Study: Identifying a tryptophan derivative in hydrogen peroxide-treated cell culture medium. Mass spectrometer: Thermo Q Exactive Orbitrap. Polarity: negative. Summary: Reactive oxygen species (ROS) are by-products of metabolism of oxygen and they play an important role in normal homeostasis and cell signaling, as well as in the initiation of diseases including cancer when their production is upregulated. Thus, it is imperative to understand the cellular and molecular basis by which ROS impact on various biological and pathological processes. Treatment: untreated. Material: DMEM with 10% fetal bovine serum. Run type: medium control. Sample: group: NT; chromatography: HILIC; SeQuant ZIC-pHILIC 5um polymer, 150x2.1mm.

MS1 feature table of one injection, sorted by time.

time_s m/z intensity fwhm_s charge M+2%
464 93.018 5.9e4 105 - -
464 101.980 5.8e4 18 - -
464 237.950 5.0e4 30 - -
465 130.114 8.1e4 10 1 -
465 391.909 2.3e4 45 - -
467 94.996 6.5e4 8 - -
467 188.077 2.7e4 17 - -
468 91.039 6.2e4 12 - -
468 215.064 5.9e4 8 - -
468 136.106 5.5e4 14 - -
468 337.044 2.6e4 21 - -
469 136.100 6.3e4 16 - -
471 170.079 4.0e4 12 - -
471 283.164 2.4e4 8 - -
472 105.935 1.2e5 70 - -
472 125.898 6.7e4 31 - -
472 304.053 6.3e4 10 - -
472 107.933 5.3e4 71 - -
472 231.023 3.6e4 12 - -
472 278.125 3.4e4 22 - -
472 338.042 2.8e4 18 - -
475 203.067 4.8e4 20 - -
475 118.917 4.7e4 10 - -
475 168.027 4.0e4 20 - -
475 184.062 2.3e4 11 - -
476 299.079 4.5e4 24 - -
476 146.077 2.9e4 19 - -
478 74.024 5.1e4 24 - -
479 144.029 1.1e5 17 - -
479 188.036 5.5e4 19 - -
479 126.019 5.2e4 17 - -
479 139.006 3.7e4 54 - -
479 93.045 2.9e4 20 - -
479 117.031 2.8e4 17 - -
479 104.034 2.7e4 17 - -
481 320.011 2.1e5 15 - -
481 137.035 1.3e5 21 1 -
481 156.052 7.2e4 15 - -
481 321.008 5.4e4 12 - -
481 176.001 4.2e4 17 - -
481 239.059 3.4e4 21 - -
481 146.013 3.3e4 19 - -
481 319.077 2.9e4 13 - -
481 397.989 2.8e4 15 - -
481 204.064 2.3e4 20 - -
482 116.034 1.2e5 19 - -
482 149.040 9.9e4 15 - -
482 150.039 7.4e4 13 - -
482 153.053 6.8e4 15 - -
482 91.039 6.0e4 11 - -
482 325.091 4.7e4 15 - -
482 184.062 3.9e4 6 - -
482 230.103 3.0e4 25 - -
482 399.987 2.6e4 16 - -
484 194.049 4.5e4 19 - -
484 153.060 2.8e4 16 - -
485 328.023 2.0e5 15 1 10
485 157.051 1.7e5 23 - -
485 159.067 1.3e5 25 1 -
485 175.062 1.1e5 23 - -
485 171.067 1.1e5 5 - -
485 90.009 7.6e4 23 - -
485 161.046 5.3e4 21 - -
485 200.094 4.8e4 23 - -
485 135.055 3.8e4 23 - -
485 265.057 3.6e4 21 - -
485 184.062 3.6e4 13 - -
485 174.078 3.6e4 24 - -
485 193.073 2.9e4 21 - -
485 199.073 2.8e4 24 - -
486 225.064 1.2e5 18 1 -
486 210.078 3.2e4 23 - -
486 185.083 3.1e4 24 - -
488 377.048 2.7e4 18 - -
490 199.037 2.6e4 22 - -
492 94.962 7.9e4 43 - -
492 124.990 4.2e4 18 - -
492 189.077 4.1e4 12 - -
492 215.023 2.7e4 19 - -
496 215.837 1.4e5 14 - -
496 217.835 6.1e4 14 - -
496 300.870 3.9e4 15 - -
496 224.803 3.3e4 19 - -
496 188.905 2.9e4 14 - -
496 316.739 2.8e4 12 - -
497 283.078 1.6e5 18 1 -
497 256.059 6.3e4 15 - -
497 101.023 6.0e4 23 - -
497 157.025 5.5e4 21 - -
497 298.914 2.6e4 96 - -
499 158.022 7.7e4 19 - -
501 114.937 2.8e4 108 - -
501 243.075 2.8e4 15 - -
501 242.078 2.4e4 17 - -
503 310.902 1.3e5 37 - -
503 171.065 1.1e5 22 - -
503 188.939 8.3e4 61 - -
503 94.996 7.8e4 43 - -
503 91.039 7.0e4 14 - -
503 286.912 4.3e4 37 - -
503 206.046 3.8e4 89 - -
503 358.881 3.0e4 65 - -
503 172.998 2.8e4 35 - -
503 127.075 2.8e4 29 - -
503 151.025 2.7e4 19 - -
503 250.037 2.4e4 88 - -
504 170.996 7.4e4 126 - -
504 222.915 3.3e4 37 - -
505 161.046 4.6e4 5 - -
505 93.018 4.6e4 51 - -
505 204.913 2.8e4 60 - -
507 91.039 5.9e4 11 - -
508 292.892 6.1e4 38 - -
508 116.958 4.4e4 344 - -
508 140.965 3.8e4 41 - -
508 243.062 2.5e4 16 - -
510 121.051 1.4e5 5 - -
512 157.051 1.3e5 16 - -
512 187.097 6.0e4 30 - -
512 161.046 4.5e4 11 - -
512 370.869 3.0e4 29 - -
512 184.062 2.7e4 8 - -
514 166.957 6.0e4 88 - -
514 180.033 5.3e4 18 - -
514 173.046 2.6e4 16 - -
516 144.974 1.1e5 403 - -
516 228.932 5.3e4 45 - -
518 194.939 1.7e5 73 - -
518 156.942 7.0e4 57 - -
518 232.065 5.2e4 56 - -
518 155.946 4.3e4 71 - -
518 234.932 4.2e4 60 - -
518 180.957 2.9e4 34 - -
518 311.902 2.7e4 36 - -
519 134.972 1.3e5 64 - -
519 162.959 9.4e4 60 - -
519 152.995 5.6e4 22 - -
519 156.954 5.5e4 56 - -
519 96.984 4.8e4 232 - -
519 236.072 2.7e4 41 - -
521 103.998 5.7e4 159 - -
522 94.963 7.8e4 18 - -
522 106.020 7.1e4 13 - -
522 179.034 4.2e4 24 - -
522 187.073 3.5e4 9 - -
522 172.916 3.0e4 23 - -
525 105.045 2.2e5 9 - -
525 134.035 2.2e5 8 - -
525 118.040 2.1e5 8 - -
525 147.067 1.9e5 9 1 7
525 175.062 1.8e5 8 1 -
525 124.051 1.6e5 20 - -
525 108.019 1.6e5 9 - -
525 149.046 1.6e5 8 - -
525 177.077 1.5e5 9 1 -
525 189.078 1.5e5 8 - -
525 162.066 1.5e5 9 - -
525 138.066 1.2e5 13 - -
525 190.073 1.2e5 8 - -
525 172.062 1.2e5 8 - -
525 95.024 1.2e5 9 - -
525 202.073 1.1e5 9 - -
525 216.089 1.1e5 8 - -
525 173.083 1.0e5 9 - -
525 121.040 1.0e5 9 - -
525 111.055 9.4e4 38 - -
525 161.046 8.9e4 9 - -
525 97.040 8.4e4 13 - -
525 161.082 8.3e4 8 - -
525 162.078 8.1e4 9 - -
525 134.071 7.3e4 20 - -
525 184.062 7.2e4 8 - -
525 108.056 7.2e4 9 - -
525 225.089 6.9e4 9 - -
525 160.062 6.9e4 8 - -
525 135.067 6.6e4 8 - -
525 204.088 6.5e4 9 - -
525 96.056 6.2e4 9 - -
525 188.057 6.1e4 8 - -
525 117.020 6.1e4 9 - -
525 174.078 5.7e4 9 - -
525 212.094 5.7e4 8 - -
525 201.078 5.6e4 9 - -
525 185.083 5.4e4 8 - -
525 125.035 5.4e4 24 - -
525 243.100 5.4e4 9 - -
525 165.077 5.4e4 36 - -
525 84.019 5.2e4 36 - -
525 119.060 5.0e4 8 - -
525 183.067 5.0e4 8 - -
525 166.061 5.0e4 8 - -
525 173.046 5.0e4 9 - -
525 151.062 4.9e4 9 - -
525 203.093 4.9e4 8 - -
525 137.046 4.8e4 8 - -
525 164.082 4.5e4 11 - -
525 146.035 4.5e4 9 - -
525 199.073 4.5e4 8 - -
525 152.046 4.2e4 11 - -
525 229.084 4.0e4 9 - -
525 193.072 4.0e4 11 - -
525 156.056 3.9e4 8 - -
525 176.057 3.9e4 8 - -
525 196.062 3.8e4 9 - -
525 120.019 3.8e4 9 - -
525 93.008 3.8e4 11 - -
525 140.046 3.8e4 9 - -
525 230.104 3.7e4 9 - -
525 98.035 3.6e4 8 - -
525 67.029 3.6e4 7 - -
525 189.089 3.6e4 8 - -
525 237.089 3.6e4 8 - -
525 239.105 3.5e4 9 - -
525 158.071 3.5e4 11 - -
525 179.057 3.5e4 8 - -
525 164.046 3.5e4 8 - -
525 205.073 3.4e4 12 - -
525 201.089 3.4e4 9 - -
525 188.094 3.3e4 11 - -
525 178.073 3.3e4 7 - -
525 227.105 3.2e4 8 - -
525 255.100 3.1e4 9 - -
525 104.024 3.1e4 8 - -
525 191.057 3.1e4 11 - -
525 217.084 3.0e4 9 - -
525 218.104 3.0e4 11 - -
525 155.035 3.0e4 12 - -
525 164.057 3.0e4 23 - -
525 178.061 2.9e4 11 - -
525 123.067 2.8e4 12 - -
525 119.035 2.6e4 12 - -
525 94.029 2.6e4 9 - -
525 138.030 2.4e4 11 - -
525 170.046 2.4e4 12 - -
525 146.046 2.4e4 12 - -
525 141.066 2.4e4 8 - -
525 180.077 2.3e4 9 - -
525 207.088 2.3e4 13 - -
525 182.047 2.3e4 11 - -
526 90.009 1.6e5 8 - -
526 198.078 1.2e5 9 - -
526 144.056 1.1e5 9 - -
526 146.071 1.0e5 9 - -
526 187.062 9.7e4 8 - -
526 116.024 9.2e4 8 - -
526 160.051 8.7e4 8 - -
526 213.089 8.1e4 9 - -
526 158.046 8.1e4 9 - -
526 122.967 7.1e4 89 - -
526 214.073 6.9e4 8 - -
526 200.094 6.8e4 11 - -
526 210.078 6.3e4 9 - -
526 228.089 6.1e4 8 - -
526 135.030 5.8e4 8 - -
526 191.093 5.7e4 9 - -
526 174.066 5.0e4 8 - -
526 119.024 4.9e4 8 - -
526 211.073 4.2e4 9 - -
526 200.057 3.8e4 11 - -
526 147.030 3.7e4 13 - -
526 169.051 3.7e4 8 - -
526 139.050 3.4e4 8 - -
526 108.032 3.4e4 9 - -
526 159.030 3.3e4 12 - -
526 143.035 3.3e4 11 - -
526 89.014 3.2e4 11 - -
526 241.084 3.2e4 9 - -
526 176.082 3.0e4 29 - -
526 142.040 2.9e4 12 - -
526 242.104 2.9e4 9 - -
526 252.100 2.8e4 11 - -
526 199.062 2.8e4 11 - -
526 232.084 2.7e4 8 - -
526 226.073 2.4e4 13 - -
526 224.094 2.4e4 12 - -
528 290.037 1.8e5 18 - -
528 233.077 2.9e4 17 - -
530 116.048 9.0e4 13 - -
530 154.086 7.4e4 55 - -
531 255.133 7.7e4 16 - -
531 156.063 5.5e4 17 - -
531 174.061 3.3e4 14 - -
531 200.054 2.9e4 17 - -
532 121.081 3.8e4 14 - -
532 262.029 2.8e4 17 - -
534 157.090 2.8e4 52 - -
535 116.093 8.3e4 8 - -
536 149.046 8.2e4 12 - -
536 161.046 4.6e4 9 - -
536 184.062 3.6e4 11 - -
538 282.085 7.5e4 18 - -
538 198.980 2.5e4 25 - -
539 94.963 7.3e4 19 - -
539 283.082 7.0e4 14 - -
540 111.019 9.9e4 30 - -
543 91.039 6.8e4 30 - -
543 157.051 5.9e4 7 - -
543 155.045 2.3e4 16 - -
545 159.067 4.8e4 10 - -
545 289.018 4.2e4 14 - -
545 175.062 3.8e4 10 - -
546 288.021 3.7e4 14 - -
550 105.018 8.3e4 20 - -
550 242.080 3.5e4 19 - -
552 212.023 2.9e4 25 - -
553 308.013 3.6e4 29 - -
553 146.965 2.9e4 43 - -
554 242.041 1.1e5 27 - -
554 91.039 6.8e4 16 - -
554 185.082 2.6e4 10 - -
554 358.004 2.4e4 25 - -
556 118.917 7.8e4 9 - -
556 106.020 3.8e4 17 - -
558 180.109 8.5e4 17 - -
558 190.073 6.9e4 12 - -
558 161.046 5.2e4 7 - -
558 218.022 4.0e4 22 - -
558 265.044 3.8e4 20 - -
559 116.927 9.0e4 31 - -
559 151.060 6.4e4 13 - -
560 180.111 8.1e4 16 - -
560 355.031 6.8e4 16 1 -
560 236.024 5.6e4 21 - -
560 119.049 4.9e4 18 - -
560 399.097 3.3e4 16 - -
560 205.082 2.9e4 20 - -
560 586.180 2.4e4 14 - -
562 364.059 2.2e5 16 1 7
562 189.090 1.7e5 16 - -
562 163.039 8.3e4 17 - -
562 194.905 8.1e4 22 - -
562 405.105 7.9e4 19 1 -
562 391.155 7.4e4 18 - -
562 361.141 5.6e4 13 - -
562 415.132 3.9e4 18 - -
562 371.168 3.1e4 10 - -
562 220.046 3.0e4 17 - -
562 172.070 2.4e4 17 - -
563 172.062 1.4e5 24 - -
563 202.073 1.4e5 24 - -
563 173.083 9.2e4 13 - -
563 213.089 8.7e4 22 - -
563 106.020 8.4e4 7 - -
563 210.078 7.3e4 24 - -
563 161.082 7.2e4 24 - -
563 108.056 6.7e4 25 - -
563 201.078 6.1e4 24 - -
563 191.093 5.6e4 24 - -
563 229.084 5.6e4 15 - -
563 164.082 5.3e4 25 - -
563 133.040 4.9e4 24 - -
563 93.018 4.8e4 78 - -
563 119.060 4.5e4 25 - -
563 201.089 4.3e4 22 - -
563 199.073 4.0e4 24 - -
563 155.035 3.9e4 17 - -
563 135.030 3.9e4 16 - -
563 200.057 3.9e4 24 - -
563 205.073 3.9e4 18 - -
563 193.072 3.9e4 28 - -
563 252.100 3.7e4 17 - -
563 164.057 3.6e4 24 - -
563 108.032 3.6e4 25 - -
563 110.043 3.5e4 25 - -
563 255.100 3.5e4 24 - -
563 227.105 3.4e4 24 - -
563 191.057 3.4e4 22 - -
563 179.057 3.4e4 11 - -
563 89.013 3.4e4 61 - -
563 178.073 3.2e4 18 - -
563 242.104 2.9e4 18 - -
563 159.030 2.9e4 48 - -
563 218.104 2.9e4 24 - -
563 223.073 2.8e4 17 - -
563 251.105 2.7e4 22 - -
563 199.062 2.7e4 29 - -
563 266.116 2.7e4 11 - -
563 119.034 2.6e4 26 - -
563 224.094 2.5e4 18 - -
563 226.084 2.5e4 16 - -
563 269.116 2.4e4 17 - -
563 215.093 2.4e4 19 - -
563 282.111 2.4e4 22 - -
563 160.070 2.4e4 27 - -
563 151.050 2.4e4 26 - -
563 399.131 2.3e4 10 - -
565 212.075 1.5e5 21 1 47
565 432.009 8.9e4 16 - -
565 180.021 8.5e4 16 - -
565 203.051 6.6e4 22 - -
565 342.120 4.7e4 12 - -
565 403.177 3.2e4 16 - -
565 622.995 2.7e4 15 - -
565 442.037 2.5e4 13 - -
566 94.996 7.8e4 8 - -
566 246.111 4.7e4 11 - -
567 146.071 1.0e5 24 - -
567 187.062 9.4e4 17 - -
567 121.028 7.3e4 128 - -
567 245.114 4.0e4 12 - -
